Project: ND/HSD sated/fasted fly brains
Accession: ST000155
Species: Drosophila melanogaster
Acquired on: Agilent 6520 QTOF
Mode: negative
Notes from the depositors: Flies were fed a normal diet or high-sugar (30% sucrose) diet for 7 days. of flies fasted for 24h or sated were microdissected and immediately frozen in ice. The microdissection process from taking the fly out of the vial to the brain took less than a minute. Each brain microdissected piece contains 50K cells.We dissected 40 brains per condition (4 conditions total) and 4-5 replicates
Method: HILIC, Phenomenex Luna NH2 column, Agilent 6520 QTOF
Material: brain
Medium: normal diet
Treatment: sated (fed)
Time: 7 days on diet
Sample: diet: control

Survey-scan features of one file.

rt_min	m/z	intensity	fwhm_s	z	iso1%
27.42	199.170	7.1e2	32	-	-
27.43	775.455	1.4e3	11	1	56
27.43	196.907	1.4e3	11	-	-
27.43	291.086	1.3e3	46	-	-
27.43	276.931	1.1e3	18	-	-
27.43	176.934	8.7e2	8	-	-
27.43	801.410	8.2e2	9	1	64
27.43	293.176	8.1e2	73	-	-
27.43	289.911	7.6e2	6	-	-
27.43	276.881	7.2e2	23	-	-
27.45	827.420	1.5e3	11	-	-
27.45	931.409	1.2e3	12	1	63
27.45	330.916	1.1e3	6	-	-
27.45	502.841	9.0e2	12	-	-
27.45	293.179	8.3e2	15	-	-
27.45	265.150	7.5e2	12	-	-
27.45	431.840	7.0e2	8	-	-
27.47	829.432	1.3e3	14	1	44
27.47	934.419	9.5e2	12	-	-
27.47	777.471	8.0e2	14	1	43
27.47	630.796	7.4e2	33	-	-
27.48	644.501	9.0e2	8	-	-
27.50	699.495	2.2e3	10	1	45
27.50	855.448	2.0e3	13	1	45
27.50	673.480	1.3e3	9	1	37
27.50	212.914	1.2e3	127	-	-
27.50	372.866	1.1e3	41	-	-
27.50	209.934	8.6e2	42	-	-
27.52	285.099	7.9e2	6	-	-
27.52	786.525	7.7e2	17	1	44
27.53	655.792	7.5e2	14	-	-
27.53	1030.008	6.9e2	18	-	-
27.55	213.012	2.3e3	14	-	-
27.55	631.254	1.3e3	9	1	46
27.55	856.460	1.0e3	5	-	-
27.55	143.106	8.8e2	9	-	-
27.55	432.833	7.7e2	50	-	-
27.55	640.782	7.3e2	19	-	-
27.55	340.897	7.3e2	10	-	-
27.57	283.264	1.8e3	25	-	-
27.57	475.300	1.2e3	9	-	-
27.57	339.897	1.0e3	61	-	-
27.58	442.871	1.2e3	65	-	-
27.60	314.902	1.3e3	15	-	-
27.60	285.047	1.0e3	46	-	-
27.60	330.912	1.0e3	11	-	-
27.60	374.852	8.3e2	20	-	-
27.62	364.890	1.4e3	74	-	-
27.62	295.888	7.5e2	27	-	-
27.63	553.820	1.1e3	77	-	-
27.63	502.836	1.0e3	102	-	-
27.63	275.879	8.0e2	42	-	-
27.63	728.557	7.6e2	41	1	65
27.65	996.011	1.6e3	48	-	-
27.65	196.907	1.4e3	17	-	-
27.65	166.025	1.2e3	24	-	-
27.65	537.810	1.0e3	12	-	-
27.65	253.019	8.9e2	37	-	-
27.67	594.775	2.1e3	122	-	-
27.67	353.857	1.1e3	59	-	-
27.67	254.908	1.1e3	32	-	-
27.68	533.813	1.8e3	37	-	-
27.68	413.824	1.5e3	22	-	-
27.68	208.071	1.3e3	35	-	-
27.68	399.863	1.3e3	93	-	-
27.68	176.930	9.6e2	10	-	-
27.68	276.931	8.1e2	12	-	-
27.68	630.795	7.7e2	32	-	-
27.68	227.201	7.2e2	26	-	-
27.70	150.937	1.2e3	8	-	-
27.70	314.906	1.1e3	6	-	-
27.70	595.793	1.0e3	48	-	-
27.72	708.774	7.0e2	37	-	-
27.72	691.970	6.9e2	11	-	-
27.73	374.856	7.3e2	19	-	-
27.75	152.929	8.4e2	21	-	-
27.77	171.140	9.8e2	22	-	-
27.77	272.880	7.3e2	24	-	-
27.78	416.877	1.1e3	8	-	-
27.83	270.881	2.3e3	88	-	-
27.83	293.891	2.1e3	104	-	-
27.83	287.912	1.3e3	89	-	-
27.83	177.041	9.9e2	13	-	-
27.83	314.905	9.4e2	11	-	-
27.83	225.512	7.3e2	14	-	-
27.85	174.057	8.7e2	39	-	-
27.87	259.919	1.5e3	13	-	-
27.87	595.786	1.1e3	8	-	-
27.87	551.816	7.4e2	75	-	-
27.87	613.787	7.1e2	72	-	-
27.88	596.811	1.0e3	8	-	-
27.88	138.937	1.0e3	49	-	-
27.88	166.022	9.2e2	18	-	-
27.90	691.977	8.0e2	12	-	-
27.90	760.767	7.4e2	107	-	-
27.92	371.867	1.3e3	46	-	-
27.92	711.480	9.3e2	28	-	-
27.92	194.902	8.5e2	7	-	-
27.92	366.893	6.9e2	19	-	-
27.93	330.912	1.1e3	13	-	-
27.93	354.853	9.1e2	19	-	-
27.95	810.464	1.1e3	29	-	-
27.95	655.791	8.7e2	54	-	-
27.97	209.068	7.9e2	20	-	-
27.97	431.836	7.6e2	79	-	-
27.98	710.472	1.5e3	29	-	-
27.98	356.846	7.0e2	14	-	-
28.00	413.867	1.6e3	10	-	-
28.00	724.993	8.4e2	8	-	-
28.00	478.837	7.1e2	7	-	-
28.02	697.470	9.0e2	25	1	61
28.02	516.810	7.9e2	15	-	-
28.03	723.480	1.8e3	83	-	-
28.03	810.969	8.7e2	10	-	-
28.05	640.781	9.6e2	51	-	-
28.07	935.469	1.6e3	15	-	-
28.07	797.451	8.2e2	21	-	-
28.07	152.931	6.9e2	16	-	-
28.08	467.231	2.3e3	14	2	52
28.08	723.982	1.4e3	66	-	-
28.08	798.455	7.0e2	21	-	-
28.10	196.906	1.0e3	48	-	-
28.10	811.467	7.6e2	20	-	-
28.10	193.054	6.9e2	4	-	-
28.12	314.901	1.2e3	12	-	-
28.12	657.796	1.0e3	17	-	-
28.12	936.473	9.6e2	15	-	-
28.12	209.932	7.9e2	6	-	-
28.12	691.973	7.7e2	24	-	-
28.13	724.485	1.2e3	40	-	-
28.17	176.930	1.0e3	12	-	-
28.18	656.797	1.5e3	10	-	-
28.18	372.865	1.0e3	24	-	-
28.18	516.801	1.0e3	13	-	-
28.18	233.044	8.0e2	10	-	-
28.18	551.819	7.1e2	27	-	-
28.20	533.812	1.6e3	120	-	-
28.20	560.806	8.4e2	111	-	-
28.20	455.735	7.5e2	7	-	-
28.23	364.889	1.3e3	78	-	-
28.25	911.466	9.3e2	17	1	62
28.25	141.016	7.0e2	22	-	-
28.27	499.844	1.2e3	17	-	-
28.27	356.994	9.7e2	79	-	-
28.27	547.227	8.5e2	7	-	-
28.30	311.903	1.3e3	14	-	-
28.30	379.910	1.0e3	52	-	-
28.30	507.227	9.9e2	16	2	52
28.30	456.742	8.4e2	19	-	-
28.32	413.856	1.4e3	9	-	-
28.32	186.974	1.2e3	35	-	-
28.32	171.138	1.1e3	37	-	-
28.32	455.235	9.5e2	20	-	-
28.32	700.798	7.5e2	115	-	-
28.33	546.219	7.8e2	18	-	-
28.33	547.221	7.6e2	15	-	-
28.35	913.486	1.4e3	23	1	62
28.35	364.892	1.1e3	7	-	-
28.35	595.786	9.7e2	14	-	-
28.35	176.930	6.9e2	8	-	-
28.37	259.920	1.4e3	42	-	-
28.37	253.021	9.1e2	13	-	-
28.38	940.505	2.0e3	26	-	-
28.38	354.854	8.1e2	11	-	-
28.38	810.963	7.1e2	58	-	-
28.38	516.797	7.0e2	17	-	-
28.40	456.238	1.8e3	23	-	-
28.40	254.909	9.0e2	39	-	-
28.42	166.024	8.1e2	27	-	-
28.43	354.856	1.0e3	59	-	-
28.45	198.954	8.1e2	31	-	-
28.47	413.874	1.4e3	7	-	-
28.47	413.823	1.4e3	7	-	-
28.47	478.837	7.4e2	34	-	-
28.48	470.250	1.9e3	15	-	-
28.48	314.902	1.2e3	43	-	-
28.48	176.926	7.2e2	5	-	-
28.50	416.873	1.3e3	72	-	-
28.50	941.512	1.0e3	32	-	-
28.50	655.796	7.8e2	13	-	-
28.52	272.881	7.2e2	23	-	-
28.53	311.906	1.4e3	74	-	-
28.53	330.914	1.1e3	48	-	-
28.53	291.085	7.9e2	14	-	-
28.55	553.816	9.4e2	51	-	-
28.55	174.059	7.3e2	52	-	-
28.57	353.861	8.0e2	16	-	-
28.57	810.464	7.1e2	35	-	-
28.58	595.779	9.2e2	12	-	-
28.58	470.754	7.2e2	21	-	-
28.63	477.840	1.4e3	91	-	-
28.65	358.880	1.0e3	69	-	-
28.65	682.789	9.5e2	116	-	-
28.65	176.930	7.9e2	26	-	-
28.67	312.906	2.4e3	112	-	-
28.67	413.824	1.3e3	24	-	-
28.67	413.874	1.2e3	24	-	-
28.67	276.929	7.1e2	11	-	-
28.68	657.792	9.6e2	98	-	-
28.72	595.790	7.6e2	9	-	-
